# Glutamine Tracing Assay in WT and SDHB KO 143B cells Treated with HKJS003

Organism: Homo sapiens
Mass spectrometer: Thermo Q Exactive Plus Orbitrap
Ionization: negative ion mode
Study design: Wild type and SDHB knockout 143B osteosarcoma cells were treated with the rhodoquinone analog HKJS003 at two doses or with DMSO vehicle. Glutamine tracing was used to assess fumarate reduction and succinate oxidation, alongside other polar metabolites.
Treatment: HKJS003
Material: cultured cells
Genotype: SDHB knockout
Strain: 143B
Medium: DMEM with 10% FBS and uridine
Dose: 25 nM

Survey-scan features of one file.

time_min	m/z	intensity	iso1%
1.94	339.327	5.7e4	-
1.94	421.227	2.7e5	28
1.94	367.358	7.9e4	-
1.94	337.311	7.3e4	-
1.94	307.195	7.2e4	-
1.94	328.184	6.7e4	-
1.96	722.515	4.0e5	41
1.96	764.525	3.8e5	45
1.96	309.280	3.3e5	23
1.96	307.265	2.9e5	21
1.96	311.296	1.5e5	20
1.96	738.511	1.5e5	43
1.96	750.546	1.4e5	-
1.96	720.496	1.1e5	-
1.96	390.269	8.2e4	-
1.96	314.168	8.2e4	-
1.96	250.145	7.4e4	-
1.96	321.174	7.2e4	-
1.96	740.524	6.7e4	-
1.96	362.238	6.2e4	-
1.96	356.263	6.0e4	-
1.96	321.211	5.3e4	-
1.96	329.270	5.0e4	-
1.97	397.227	2.0e5	18
1.97	295.264	1.8e5	27
1.97	328.232	1.2e5	34
1.97	315.137	1.1e5	-
1.97	688.493	8.2e4	30
1.97	418.279	7.9e4	-
1.97	534.490	7.4e4	-
1.97	354.204	7.2e4	-
1.97	293.249	5.8e4	-
1.97	511.304	5.3e4	-
1.97	333.280	4.9e4	-
1.99	283.111	2.4e5	10
1.99	742.541	2.2e5	55
1.99	93.008	2.0e5	-
1.99	714.510	1.6e5	39
1.99	212.094	1.2e5	-
1.99	716.525	1.1e5	59
1.99	152.046	9.9e4	-
1.99	867.560	8.4e4	-
1.99	275.169	8.3e4	-
1.99	178.061	7.7e4	-
1.99	297.280	7.6e4	-
1.99	139.050	7.5e4	-
1.99	485.279	6.8e4	-
1.99	262.096	6.6e4	-
1.99	295.137	6.5e4	-
1.99	252.100	6.2e4	-
1.99	386.237	6.0e4	-
1.99	187.097	5.5e4	-
1.99	354.248	5.4e4	-
1.99	229.084	5.2e4	-
1.99	144.110	5.2e4	-
1.99	389.256	5.1e4	-
1.99	509.289	2.2e5	33
1.99	305.249	1.6e5	29
1.99	303.233	1.1e5	-
1.99	350.216	9.4e4	-
1.99	555.273	6.4e4	-
1.99	341.188	5.2e4	-
1.99	293.143	5.1e4	-
2.01	271.228	2.2e5	19
2.01	830.593	2.2e5	48
2.01	892.572	1.7e5	50
2.01	161.046	1.2e5	-
2.01	536.506	1.2e5	-
2.01	832.572	1.2e5	-
2.01	135.030	1.1e5	-
2.01	816.541	1.0e5	-
2.01	277.217	9.8e4	-
2.01	327.233	7.5e4	-
2.01	158.071	7.4e4	-
2.01	166.061	7.2e4	-
2.01	265.218	7.1e4	-
2.01	856.607	6.5e4	-
2.01	342.309	5.3e4	-
2.01	297.244	2.0e5	-
2.01	249.154	1.2e5	-
2.01	251.096	9.5e4	-
2.01	388.156	8.2e4	26
2.01	698.486	7.5e4	-
2.03	159.067	4.0e5	-
2.03	186.078	3.3e5	-
2.03	671.467	3.2e5	49
2.03	868.572	3.1e5	60
2.03	848.598	3.1e5	-
2.03	489.302	2.7e5	-
2.03	175.062	2.5e5	-
2.03	172.062	2.3e5	-
2.03	870.587	2.3e5	52
2.03	790.524	2.0e5	49
2.03	776.547	2.0e5	43
2.03	828.577	1.9e5	61
2.03	866.557	1.9e5	-
2.03	805.580	1.8e5	-
2.03	116.024	1.4e5	-
2.03	823.582	1.3e5	-
2.03	252.074	1.3e5	-
2.03	299.259	1.3e5	-
2.03	190.073	1.2e5	-
2.03	894.587	1.2e5	-
2.03	119.024	1.2e5	-
2.03	158.046	1.1e5	-
2.03	161.082	1.1e5	-
2.03	164.082	1.0e5	-
2.03	796.554	1.0e5	-
2.03	228.089	1.0e5	-
2.03	826.561	9.6e4	-
2.03	200.057	9.4e4	-
2.03	201.078	8.8e4	-
2.03	483.274	8.7e4	-
2.03	174.067	8.6e4	-
2.03	188.057	8.6e4	-
2.03	196.062	8.6e4	-
2.03	203.093	8.3e4	-
2.03	204.088	7.9e4	-
2.03	840.541	7.7e4	-
2.03	107.037	7.3e4	-
2.03	295.228	6.9e4	-
2.03	162.078	6.8e4	-
2.03	94.067	6.1e4	-
2.03	88.062	5.7e4	-
2.03	285.207	5.5e4	-
2.03	251.105	5.5e4	-
2.03	803.565	5.3e4	-
2.03	313.079	5.0e4	-
2.04	277.145	3.2e5	18
2.04	645.451	2.8e5	-
2.04	251.202	2.6e5	22
2.04	269.213	1.9e5	28
2.04	249.078	1.4e5	37
2.04	237.089	9.5e4	-
2.04	659.503	9.5e4	-
2.04	243.100	6.9e4	-
2.04	242.105	6.3e4	-
2.04	295.070	6.2e4	-
2.04	537.509	5.8e4	54
2.04	223.134	5.5e4	-
2.04	266.116	5.5e4	-
2.04	255.100	5.5e4	-
2.04	647.458	5.3e4	-
2.04	267.197	5.1e4	-
2.04	445.273	5.0e4	-
2.06	778.561	4.1e5	-
2.06	241.072	3.6e5	23
2.06	147.067	3.1e5	-
2.06	343.322	3.0e5	31
2.06	198.078	2.5e5	-
2.06	842.557	2.2e5	58
2.06	202.073	1.7e5	-
2.06	210.078	1.7e5	-
2.06	216.089	1.4e5	-
2.06	854.593	1.4e5	49
2.06	184.062	1.3e5	-
2.06	697.482	1.3e5	-
2.06	200.094	1.1e5	-
2.06	174.078	1.1e5	-
2.06	852.577	1.1e5	-
2.06	214.073	1.1e5	-
2.06	191.093	1.1e5	-
2.06	700.501	9.7e4	-
2.06	752.547	8.5e4	-
2.06	211.073	8.4e4	-
2.06	135.067	7.5e4	-
2.06	140.046	7.0e4	-
2.06	169.051	6.7e4	-
2.06	176.082	6.5e4	-
2.06	226.073	6.2e4	-
2.06	230.105	6.1e4	-
2.06	258.153	5.9e4	-
2.06	99.044	5.5e4	-
2.06	224.094	5.3e4	-
2.06	241.084	5.2e4	-
2.06	223.074	5.1e4	-
2.06	240.089	5.0e4	-
2.06	124.039	5.0e4	-
2.06	283.147	4.9e4	-
2.06	236.096	4.3e5	-
2.06	341.306	1.9e5	-
2.06	675.488	7.5e4	-
2.06	657.487	7.0e4	-
2.06	487.286	6.6e4	-
2.06	223.028	5.4e4	-
2.08	352.076	2.2e5	25
2.08	806.556	1.6e5	37
2.08	211.170	1.1e5	-
2.08	744.554	8.3e4	-
2.08	730.539	6.1e4	-
2.08	207.139	5.9e4	-
2.08	247.072	5.1e4	-
2.09	233.155	1.2e5	11
2.09	646.455	1.1e5	-
2.09	419.258	7.1e4	-
2.09	643.435	6.2e4	-
2.10	269.140	3.9e5	16
2.10	244.138	2.7e5	11
2.10	699.498	2.1e5	-
2.10	197.154	2.1e5	-
2.10	802.562	1.2e5	-
2.10	795.553	1.0e5	-
2.10	263.142	5.0e4	-
2.11	353.049	3.2e5	21
2.11	631.472	8.0e4	38
2.11	417.338	5.4e4	-
2.13	822.579	3.8e5	-
2.13	804.577	3.6e5	-
2.13	779.565	2.0e5	41
2.13	134.894	1.9e5	-
2.13	234.064	1.1e5	-
2.13	219.175	1.1e5	-
2.13	824.585	9.7e4	-
2.13	473.306	9.2e4	-
2.13	117.055	6.3e4	-
2.13	221.082	5.6e4	-
2.13	834.585	5.4e4	-
2.13	673.482	3.6e5	41
2.13	490.306	1.0e5	-
2.13	614.456	7.9e4	40
2.13	685.518	6.3e4	59
2.13	343.260	6.3e4	-
2.15	807.596	2.2e5	44
2.15	761.546	1.4e5	45
2.15	849.603	1.3e5	-
2.15	365.118	1.1e5	-
2.15	89.013	1.0e5	-
2.15	211.134	8.9e4	-
2.15	156.056	7.9e4	-
2.15	196.062	7.4e4	-
2.15	528.274	7.1e4	31
2.15	91.176	6.9e4	-
2.15	191.057	6.8e4	-
2.15	159.030	5.9e4	-
2.15	174.078	5.8e4	-
2.15	153.091	5.4e4	-
2.15	252.100	5.2e4	-
2.15	178.902	5.0e4	-
2.15	150.001	4.9e4	-
2.16	522.284	3.3e5	26
2.16	588.441	5.0e4	-
2.18	616.472	2.5e5	38
2.18	524.300	2.3e5	28
2.18	464.315	1.7e5	29
2.18	236.078	1.2e5	-
2.18	253.145	1.1e5	-
2.18	172.142	1.1e5	-
2.18	735.531	9.8e4	-
2.18	188.111	8.3e4	-
2.18	138.019	6.9e4	-
2.18	209.154	5.9e4	-
2.18	599.321	4.0e5	29
2.18	597.305	3.4e5	29
2.18	619.290	9.9e4	29
2.18	492.346	5.6e4	-
2.20	169.123	6.8e4	-
2.20	213.149	5.2e4	-
2.20	169.086	5.1e4	-
2.21	329.191	3.3e5	19
2.21	500.279	1.0e5	28
2.21	270.117	6.5e4	17
2.21	642.488	5.4e4	54
2.21	496.268	5.2e4	-
2.21	477.344	4.9e4	42
2.23	480.310	3.0e5	25
2.23	478.294	2.6e5	25
2.23	155.107	9.4e4	-
2.23	270.026	7.8e4	-
2.23	571.290	7.7e4	-
2.23	604.326	6.5e4	-
2.23	199.133	6.5e4	-
2.23	174.067	5.1e4	-
2.23	436.284	1.8e5	26
2.23	610.373	6.3e4	33
2.23	498.290	5.3e4	-
2.25	396.087	4.1e5	16
2.25	74.006	3.9e5	-
2.25	117.033	3.2e5	-
2.25	171.059	2.1e5	-
2.25	165.040	2.0e5	-
2.25	568.363	1.8e5	34
2.25	193.048	1.6e5	-
2.25	832.608	1.5e5	45
2.25	437.268	1.5e5	26
2.25	158.060	1.3e5	-
2.25	566.347	1.1e5	35
2.25	355.074	1.1e5	-
2.25	834.623	9.7e4	-
2.25	78.958	6.6e4	-
2.25	667.191	3.9e5	41
2.25	433.017	9.2e4	30
2.25	423.289	6.4e4	34
2.25	580.326	6.3e4	-
2.27	114.037	1.8e5	-
2.27	494.326	1.2e5	35
2.27	452.279	1.1e5	33
2.27	461.268	5.0e4	-
2.27	311.187	4.9e4	-
2.28	435.252	3.5e5	23
2.28	570.379	2.2e5	34
2.28	540.331	1.9e5	25
2.28	417.074	9.4e4	-
2.28	463.284	5.1e4	-
2.30	289.088	2.0e5	-
2.30	134.048	1.4e5	-
2.30	141.091	9.2e4	-
2.30	144.110	7.5e4	-
2.30	418.069	6.5e4	-
2.30	180.989	6.4e4	-
2.30	409.236	3.8e5	21
2.30	277.018	2.0e5	16
2.33	554.311	1.7e5	25
2.33	395.257	1.5e5	-
2.34	307.112	3.3e5	14
2.34	187.006	2.8e5	-
2.34	351.033	8.0e4	16
2.34	298.275	7.0e4	-
2.34	184.062	5.2e4	-
2.34	407.221	4.9e4	-
2.35	528.295	8.7e4	30
2.35	421.273	5.5e4	-
2.37	381.204	5.1e4	-
2.37	156.056	5.0e4	-
2.39	242.176	3.3e5	14
2.39	188.035	1.2e5	-
2.39	255.247	4.9e4	-
2.42	341.281	1.0e5	23
2.42	348.149	5.4e4	-
2.42	159.102	4.9e4	-
2.44	207.012	2.9e5	-
2.44	76.003	9.9e4	-
2.47	255.114	2.4e5	17
2.47	107.049	8.7e4	-
2.47	243.171	6.6e4	-
2.47	145.086	5.1e4	-
2.49	182.045	1.2e5	-
2.51	213.963	9.8e4	-
2.51	215.092	5.8e4	-
2.51	173.118	5.5e4	-
2.51	262.579	5.3e4	-
2.52	289.120	8.9e4	-
2.52	309.102	7.0e4	-
2.52	378.242	5.1e4	-
2.54	93.008	3.5e5	-
2.54	76.003	3.3e5	-
2.54	203.105	2.2e5	-
2.54	506.247	1.5e5	34
2.54	135.067	1.1e5	-
2.54	180.033	9.2e4	-
2.54	89.013	9.1e4	-
2.54	104.024	8.4e4	-
2.54	153.030	6.2e4	-
2.54	128.071	5.9e4	-
2.54	117.045	5.8e4	-
2.54	187.097	5.1e4	-
2.54	224.094	6.2e4	-
2.54	513.155	6.1e4	20
2.54	255.101	5.1e4	-
2.54	226.073	4.9e4	-
2.56	163.062	4.2e5	-
2.56	124.051	4.0e5	-
2.56	175.062	3.5e5	-
2.56	147.067	3.2e5	-
2.56	108.019	3.0e5	-
2.56	198.078	2.7e5	-
2.56	172.062	2.6e5	-
2.56	149.046	2.2e5	-
2.56	189.078	2.1e5	-
2.56	202.073	2.0e5	-
2.56	173.046	2.0e5	-
2.56	187.062	2.0e5	-
2.56	213.089	1.7e5	-
2.56	160.051	1.7e5	-
2.56	210.078	1.7e5	-
2.56	97.039	1.6e5	-
2.56	134.071	1.6e5	-
2.56	116.024	1.6e5	-
2.56	158.046	1.6e5	-
2.56	152.046	1.6e5	-
2.56	119.024	1.6e5	-
2.56	161.046	1.5e5	-
2.56	117.019	1.5e5	-
2.56	190.073	1.4e5	-
2.56	216.089	1.3e5	-
2.56	225.089	1.3e5	-
2.56	133.040	1.3e5	-
2.56	150.030	1.2e5	-
2.56	135.030	1.2e5	-
2.56	214.073	1.2e5	-
2.56	161.082	1.2e5	-
2.56	201.078	1.2e5	-
2.56	228.089	1.2e5	-
2.56	113.034	1.1e5	-
2.56	200.094	1.1e5	-
2.56	174.066	1.1e5	-
2.56	159.030	1.1e5	-
2.56	164.082	1.0e5	-
2.56	196.062	9.9e4	-
2.56	156.056	9.8e4	-
2.56	188.057	9.7e4	-
